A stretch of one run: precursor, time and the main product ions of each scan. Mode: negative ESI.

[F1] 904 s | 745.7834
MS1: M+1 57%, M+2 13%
{"mz_values": [745.7845,375.0727,282.2532,281.2480,255.2328,200.0712,190.0623,152.9960,78.9582,60.9421,57.0778], "intensity_values": [100,10,18,35,16,7,8,9,13,18,7]}

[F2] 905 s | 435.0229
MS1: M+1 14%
{"mz_values": [435.0233,415.0195,395.0012,374.9923,367.0180,347.0111,327.0067,306.9985,152.9948,60.9458], "intensity_values": [100,3,1,1,1,1,2,1,1,1]}

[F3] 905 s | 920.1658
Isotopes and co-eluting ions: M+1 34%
{"mz_values": [920.1557,701.6425,542.2067,121.9110], "intensity_values": [97,100,70,56]}

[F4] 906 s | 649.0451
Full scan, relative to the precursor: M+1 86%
{"mz_values": [649.0464,629.0406,580.0499,573.6130,521.0263,501.0279,486.0160,435.0232,434.0291,387.0261,367.0176,347.0142,327.0048,262.0304,224.1301,213.0141,60.9468,60.9439], "intensity_values": [100,4,2,1,1,1,1,14,1,1,1,1,1,1,1,2,1,1]}

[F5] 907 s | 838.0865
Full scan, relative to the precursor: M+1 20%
{"mz_values": [838.0787,776.2697,419.2600,410.4399,297.1060,283.2657,218.9858,218.9611,90.8766,78.9577], "intensity_values": [100,28,31,31,31,44,44,65,30,39]}

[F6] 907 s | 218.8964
{"mz_values": [202.8883,201.8345,199.0172,198.9995,198.9822,190.9923,178.9923,175.0377,174.9893,170.9868,160.8415,158.8934,154.9923,142.8978,135.0244,132.9901,61.9874,60.9527,60.9496], "intensity_values": [22,57,18,57,47,31,62,21,81,43,100,15,19,19,15,18,21,19,27]}

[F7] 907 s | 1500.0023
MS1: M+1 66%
{"mz_values": [882.0698,793.0895,727.1508,709.5035,695.6237,626.7357,585.4594,457.2411,415.2286,393.9040,301.7077,281.2467,279.2317,168.7165,152.9961], "intensity_values": [26,28,28,67,25,25,23,26,37,28,100,67,79,23,77]}

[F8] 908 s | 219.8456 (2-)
{"mz_values": [219.8454,202.8862,201.8793,201.8343,184.8765,160.8417,159.8930,143.8983,60.9502], "intensity_values": [100,1,1,2,1,7,1,1,1]}

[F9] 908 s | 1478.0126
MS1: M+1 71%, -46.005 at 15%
{"mz_values": [788.2779,709.1372,417.2424,415.2246,305.2479,301.7082,283.2653,281.2481,280.2345,279.2341,277.2157,255.2322,178.8050,174.8945,152.9952], "intensity_values": [11,37,14,18,12,41,18,79,11,100,18,25,12,12,81]}

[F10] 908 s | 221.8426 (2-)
{"mz_values": [221.8425,219.8447,204.8826,203.8763,203.8323,202.8886,186.8732,184.8762,177.9117,176.9045,176.8367,162.8385,160.8415,154.9922,147.9017,141.8672,121.0286,118.8990,60.9513], "intensity_values": [100,1,2,1,2,1,1,1,1,1,7,10,1,1,1,1,1,1,1]}

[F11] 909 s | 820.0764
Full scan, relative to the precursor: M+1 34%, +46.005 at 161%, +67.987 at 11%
{"mz_values": [820.0720,575.2350,341.3694,301.7049], "intensity_values": [100,14,14,23]}

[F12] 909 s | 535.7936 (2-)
{"mz_values": [459.3484,405.8018,403.7896,351.8302,350.2327,349.8116,333.8185,329.7864,321.8754,301.7943,301.6584,285.7965,265.8833,257.8556,245.8556,199.8501,173.9256,146.9385,103.9191,99.9250,87.9249,60.9449], "intensity_values": [11,24,30,18,10,17,12,100,22,25,32,11,13,13,11,23,19,15,16,19,13,18]}

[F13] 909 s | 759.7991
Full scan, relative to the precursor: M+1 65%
{"mz_values": [759.7967,270.2447,78.9580,54.9621], "intensity_values": [100,8,8,8]}

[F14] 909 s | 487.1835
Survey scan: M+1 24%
{"mz_values": [487.1830,394.3318,302.9851,301.7104,259.1069,187.2237,173.0584,85.0399,73.0398,60.9512,59.9368], "intensity_values": [65,6,7,11,100,6,12,8,73,19,6]}

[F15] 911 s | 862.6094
{"mz_values": [702.1514,360.0483,213.0149,60.9464], "intensity_values": [63,43,72,100]}

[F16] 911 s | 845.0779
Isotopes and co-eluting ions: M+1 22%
{"mz_values": [845.0821,702.0679,233.1749,127.0206,91.9052,60.9427], "intensity_values": [66,70,30,31,27,100]}

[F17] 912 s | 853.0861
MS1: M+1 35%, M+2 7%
{"mz_values": [853.0891,642.2102,563.7231,430.7903,418.2144,213.0147,116.0668], "intensity_values": [100,9,8,9,9,16,9]}

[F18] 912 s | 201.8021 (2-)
{"mz_values": [219.8456,201.8019,166.8327,164.8356,159.8930], "intensity_values": [3,78,30,100,5]}

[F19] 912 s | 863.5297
{"mz_values": [702.1000,213.0157,160.9893,60.9452,60.9418], "intensity_values": [74,100,51,78,81]}

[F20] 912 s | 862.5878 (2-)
{"mz_values": [701.7922,677.5108,222.5919,213.0139,143.7245,130.5754,111.1503,108.6838,108.4126,100.1349,81.8012,64.0816,60.9462], "intensity_values": [75,41,35,82,33,32,33,38,33,33,36,43,100]}

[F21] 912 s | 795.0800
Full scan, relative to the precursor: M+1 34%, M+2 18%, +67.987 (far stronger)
{"mz_values": [795.0825,701.7557,306.0344,288.8130,281.2508,202.1127,124.1594,104.1245,60.9446,60.9415], "intensity_values": [100,39,20,19,25,19,19,18,23,40]}

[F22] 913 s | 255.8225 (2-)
{"mz_values": [255.8228,219.8455,217.8505], "intensity_values": [2,100,2]}

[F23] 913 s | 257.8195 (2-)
{"mz_values": [257.8194,221.8424,219.8455,215.0179,214.9912], "intensity_values": [3,100,45,3,3]}

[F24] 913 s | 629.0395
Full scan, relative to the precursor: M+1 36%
{"mz_values": [629.0392,609.0356,401.5805,93.4727,60.9477], "intensity_values": [100,3,1,1,3]}

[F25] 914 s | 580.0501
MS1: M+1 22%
{"mz_values": [580.0504,560.0472,559.0370,491.0506,369.0701,367.0350,328.2494,295.2379,268.1053,187.8334,60.9494,60.9465], "intensity_values": [100,3,2,1,1,9,1,1,1,1,1,1]}

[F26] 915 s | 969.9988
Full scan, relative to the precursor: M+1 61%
{"mz_values": [969.9967,292.9391,219.0732,92.7010], "intensity_values": [54,26,100,21]}

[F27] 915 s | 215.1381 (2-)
{"mz_values": [237.2182,227.6152,219.0800,197.1175,195.0062,194.9877,182.8596,174.9996,167.0091,166.9920,159.0418,158.1012,157.8627,153.1277,128.9955,126.8806,125.8725,116.9948,112.1045,74.4678,67.2329,63.8090], "intensity_values": [5,5,26,10,13,54,53,6,8,35,13,5,32,9,21,9,100,7,6,5,6,5]}

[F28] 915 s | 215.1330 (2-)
{"mz_values": [219.0604,219.0251,195.0062,194.9870,186.3790,182.8587,171.1026,167.0075,166.9930,159.0415,157.8621,153.1273,128.9953,126.8796,125.8724,116.9952,92.9029,60.9460,60.9431,60.5927,53.0736], "intensity_values": [11,8,16,47,7,43,9,9,32,15,25,8,17,8,100,10,6,7,8,9,7]}

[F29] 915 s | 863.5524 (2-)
{"mz_values": [702.3472,614.9705,345.4890,213.0140,169.1809,120.7056,110.0176,107.3357,104.1986,100.9546,94.9604,87.5505,60.9411], "intensity_values": [100,47,42,99,38,37,43,38,37,39,37,42,67]}

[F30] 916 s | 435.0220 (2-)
{"mz_values": [435.0234,415.0189,395.0068,374.9905,367.0190,347.0123,327.1289,327.0061,302.4305,301.7057,215.9119,215.8758,215.8475,152.9949,60.9451,60.7662], "intensity_values": [100,3,1,1,1,2,1,2,1,1,2,2,1,1,1,1]}

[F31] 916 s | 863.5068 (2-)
{"mz_values": [702.1743,608.4465,596.4596,422.1821,221.6364,209.3214,100.6263,83.4633,78.6985,60.9468], "intensity_values": [52,35,35,39,31,37,30,30,30,100]}

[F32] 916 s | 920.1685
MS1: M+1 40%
{"mz_values": [920.1636,702.2254,468.0939,345.4208], "intensity_values": [80,100,49,47]}

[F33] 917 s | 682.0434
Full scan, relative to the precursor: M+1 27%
{"mz_values": [682.0422,650.0568,453.0337,301.7051,235.7417,229.0115,213.0146,143.0107,104.9626,60.9461,52.9970], "intensity_values": [48,5,100,15,4,4,30,24,4,15,6]}

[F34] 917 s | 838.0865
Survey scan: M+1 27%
{"mz_values": [838.0875,701.5945,379.2570,283.2639,169.9894,111.0903,76.0825,60.9456], "intensity_values": [100,46,31,40,33,29,28,83]}

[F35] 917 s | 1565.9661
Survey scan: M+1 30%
{"mz_values": [1019.1145,710.4962,473.2707,301.6521,284.3555,264.4070,136.6348,128.2490], "intensity_values": [31,100,30,94,28,28,27,31]}

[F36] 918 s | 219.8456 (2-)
{"mz_values": [219.8455,202.8865,201.8799,201.8348,184.8760,160.8415,159.8931,129.8663], "intensity_values": [100,2,1,2,1,9,1,1]}

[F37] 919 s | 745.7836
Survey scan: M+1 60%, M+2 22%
{"mz_values": [745.7821,318.6683,282.2538,281.2493,256.2402,255.2350,243.0072,215.2107], "intensity_values": [33,7,12,19,8,9,6,100]}

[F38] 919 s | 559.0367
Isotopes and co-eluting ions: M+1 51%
{"mz_values": [559.0361,539.0262,232.1003,215.1969,135.8437,59.9087], "intensity_values": [100,2,2,22,2,2]}

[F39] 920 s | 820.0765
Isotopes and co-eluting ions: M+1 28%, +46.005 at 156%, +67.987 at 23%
{"mz_values": [820.0787,253.0502,211.8826,192.0814,100.9314,61.9877], "intensity_values": [100,12,12,11,12,13]}

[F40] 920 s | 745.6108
{"mz_values": [282.2533,281.2481,255.2336,152.9952,78.9581], "intensity_values": [48,100,43,26,36]}

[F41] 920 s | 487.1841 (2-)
{"mz_values": [487.1835,446.9942,426.9982,359.3672,302.9872,259.1066,177.7579,173.0590,170.2332,139.2083,74.4940,73.0397,60.9531,60.9500], "intensity_values": [79,7,8,6,6,100,7,11,6,6,6,74,9,11]}

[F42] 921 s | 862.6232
{"mz_values": [708.0756,367.7517,213.0146,147.1446,116.0368,90.0127,60.9531,60.9499], "intensity_values": [100,39,74,31,34,33,66,55]}

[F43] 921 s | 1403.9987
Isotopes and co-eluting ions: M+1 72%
{"mz_values": [1071.4037,708.0909,673.4870,632.7917,402.6819,391.2243,343.3758,281.2489,255.2333,249.2093,152.9954], "intensity_values": [10,20,16,11,11,21,10,48,100,11,42]}

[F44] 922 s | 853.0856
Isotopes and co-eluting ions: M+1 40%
{"mz_values": [853.0933,639.5291,593.5327,213.0145,204.0001,201.9262,170.0521,67.0395], "intensity_values": [100,9,11,16,9,9,9,10]}

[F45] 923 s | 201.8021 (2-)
{"mz_values": [219.8455,201.8019,166.8327,164.8357,159.8931], "intensity_values": [3,79,31,100,6]}

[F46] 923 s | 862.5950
{"mz_values": [826.4619,537.0064,213.0146,170.9231,155.9453,60.9477,60.9443], "intensity_values": [59,51,96,50,45,100,90]}

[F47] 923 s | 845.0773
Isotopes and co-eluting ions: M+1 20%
{"mz_values": [845.0692,833.7892,216.9929,216.9674], "intensity_values": [42,20,100,35]}

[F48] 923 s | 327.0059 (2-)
{"mz_values": [327.0059,310.5487,309.2452,307.0015,286.9908,278.9879,258.9985,240.9900,216.9852,216.9584,199.8513,106.3480,60.6775,58.9390], "intensity_values": [100,2,2,26,11,3,2,2,10,6,3,2,3,2]}

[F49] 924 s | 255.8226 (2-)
{"mz_values": [219.8455,214.9975], "intensity_values": [100,3]}

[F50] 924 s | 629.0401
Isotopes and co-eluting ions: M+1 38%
{"mz_values": [629.0399,609.0295,301.6981,267.7042,218.0861,213.0125,198.2339,88.9492,62.9657], "intensity_values": [100,2,2,1,8,1,1,1,1]}

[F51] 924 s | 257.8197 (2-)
{"mz_values": [257.8192,221.8424,219.8455], "intensity_values": [3,100,45]}

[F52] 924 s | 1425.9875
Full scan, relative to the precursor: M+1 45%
{"mz_values": [708.5518,708.4202,684.6188,281.2496,277.2132,255.2311,253.2152,152.9957,150.8972], "intensity_values": [92,78,45,100,50,81,49,73,42]}

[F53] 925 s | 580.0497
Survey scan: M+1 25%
{"mz_values": [580.0504,560.0422,559.0334,540.0317,491.0471,472.7484,404.1379,375.7307,367.0356,269.9126,63.9532], "intensity_values": [100,3,3,1,2,1,1,1,9,1,1]}

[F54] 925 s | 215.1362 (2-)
{"mz_values": [219.0902,219.0649,195.0072,194.9872,182.8589,171.1022,171.0794,166.9915,159.0422,157.8627,153.1271,152.8782,149.0016,128.9952,125.8724,122.8931,111.3934,99.1098,70.0895,60.5939,51.6320], "intensity_values": [15,22,17,62,86,10,7,41,15,29,14,8,6,16,100,11,7,7,7,13,6]}

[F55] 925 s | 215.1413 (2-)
{"mz_values": [197.1182,195.0055,194.9878,182.8595,181.1392,166.9924,159.0425,157.8631,128.9956,125.8725,93.7598,72.9426,69.9361,60.9478,57.2978,52.4989,52.3418,51.5817], "intensity_values": [20,12,69,74,10,42,19,23,24,100,8,10,8,24,8,7,8,8]}

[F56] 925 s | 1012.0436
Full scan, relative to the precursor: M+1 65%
{"mz_values": [1012.0485,702.8227,336.5304,336.4789,301.6484,165.3574,127.1994,83.1204,78.6417,76.9379], "intensity_values": [100,15,12,12,27,12,12,11,12,12]}

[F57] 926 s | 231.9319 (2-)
{"mz_values": [218.9245,218.6147,187.9415,186.9340,175.9415,157.9306,147.9463,144.9230,143.9515,142.9436,141.9359,129.9359,128.9281,127.8699,116.9278,115.9199,113.9409,101.9409,100.9327,99.9249,85.9455,84.9379], "intensity_values": [12,6,62,48,100,12,13,24,51,27,6,30,6,12,53,68,10,5,39,98,5,17]}

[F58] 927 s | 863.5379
{"mz_values": [701.5363,629.3711,598.5400,435.0206,213.0142,144.0826,128.1152,60.9429], "intensity_values": [95,41,43,46,100,44,49,96]}

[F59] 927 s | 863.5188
{"mz_values": [763.7587,413.2722,359.0366,345.4081,281.2936,269.1798,235.1756,215.9006,213.0143,186.1050], "intensity_values": [10,11,10,10,12,9,10,100,26,9]}

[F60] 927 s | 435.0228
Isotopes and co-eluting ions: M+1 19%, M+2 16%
{"mz_values": [435.0234,415.0162,395.0016,374.9939,367.0190,347.0101,327.0069,307.0014,264.2783,218.9805,152.9949,128.1360], "intensity_values": [100,2,2,1,1,2,3,1,1,2,1,1]}

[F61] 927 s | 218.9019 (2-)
{"mz_values": [226.4857,202.8851,201.8789,201.8343,198.9993,198.9822,190.9922,178.9930,175.0376,174.9894,172.8832,171.0042,170.9876,160.8416,158.8920,138.4302,132.9899,131.9266,129.8676,61.9874,60.5937,56.2586], "intensity_values": [14,17,21,33,84,65,39,65,15,100,19,17,63,99,14,13,16,14,16,20,18,13]}

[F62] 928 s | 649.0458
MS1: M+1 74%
{"mz_values": [649.0461,629.0374,580.0513,521.0168,480.1092,435.0223,387.0271,367.0183,347.0112,281.7520,213.0148,206.9316,171.0966,164.8179,60.9441], "intensity_values": [100,4,2,2,1,20,2,2,2,1,3,1,1,1,2]}

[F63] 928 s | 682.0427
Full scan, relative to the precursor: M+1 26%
{"mz_values": [682.0430,650.0486,464.7720,453.0333,452.9661,239.0098,226.0450,213.0145,143.0115,60.9477,60.9444,52.0453], "intensity_values": [47,6,4,100,8,6,4,44,22,8,7,4]}

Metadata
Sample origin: Danio rerio
Mass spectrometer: Thermo Q Exactive HF-X Orbitrap
Preparation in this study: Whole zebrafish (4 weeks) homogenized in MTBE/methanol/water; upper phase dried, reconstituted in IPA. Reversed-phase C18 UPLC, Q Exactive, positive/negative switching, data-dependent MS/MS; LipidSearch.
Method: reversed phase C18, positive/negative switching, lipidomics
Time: 4 weeks
Material: muscle
Genotype: tango2 mutant
Run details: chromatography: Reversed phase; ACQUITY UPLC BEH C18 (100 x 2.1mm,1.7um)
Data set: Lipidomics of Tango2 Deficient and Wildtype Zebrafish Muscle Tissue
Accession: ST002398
